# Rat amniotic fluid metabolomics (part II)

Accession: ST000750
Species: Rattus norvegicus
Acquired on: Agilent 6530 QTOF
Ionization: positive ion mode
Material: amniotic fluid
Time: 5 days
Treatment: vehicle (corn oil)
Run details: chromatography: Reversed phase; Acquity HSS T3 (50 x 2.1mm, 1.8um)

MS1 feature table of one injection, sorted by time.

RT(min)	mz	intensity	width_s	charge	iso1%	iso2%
21.79	500.278	9.8e3	4	1	42	12
21.79	323.254	7.0e3	16	-	-	-
21.79	269.617	5.6e3	3	2	37	-
21.79	279.640	3.7e3	5	-	-	-
21.79	263.198	3.0e3	6	-	-	-
21.80	337.240	8.7e3	40	-	-	-
21.80	127.985	5.8e3	513	-	-	-
21.80	283.238	4.3e3	3	-	-	-
21.80	257.618	3.3e3	4	-	-	-
21.80	367.233	2.3e3	11	-	-	-
21.80	143.028	2.1e3	9	-	-	-
21.81	441.227	7.3e3	4	1	32	-
21.81	482.325	5.2e3	4	-	-	-
21.81	476.278	4.9e3	3	-	-	-
21.81	260.641	4.1e3	3	-	-	-
21.81	434.269	3.9e3	3	1	43	-
21.81	412.285	3.5e3	3	-	-	-
21.82	537.329	3.8e3	3	-	-	-
21.82	504.308	3.5e3	3	-	-	-
21.82	448.281	3.5e3	3	1	44	-
21.83	428.373	5.2e3	4	-	-	-
21.83	311.216	4.5e3	5	-	-	-
21.83	584.293	8.8e3	8	-	-	-
21.83	274.627	8.3e3	8	2	50	-
21.83	574.265	7.8e3	4	1	30	47
21.83	425.218	6.9e3	3	-	-	-
21.83	525.297	5.5e3	4	2	55	-
21.83	276.129	4.9e3	8	-	-	-
21.83	274.125	4.1e3	7	-	-	-
21.83	568.254	3.7e3	7	-	-	-
21.83	522.283	3.6e3	3	2	62	-
21.83	293.210	3.5e3	5	-	-	-
21.83	303.602	3.3e3	8	-	-	-
21.83	355.517	3.3e3	6	-	-	-
21.83	759.957	2.4e3	3	-	-	-
21.83	277.134	2.1e3	2	-	-	-
21.84	532.282	5.8e3	7	-	-	-
21.84	142.990	5.4e3	2	-	-	-
21.84	524.287	4.8e3	7	-	-	-
21.84	258.651	3.2e3	7	-	-	-
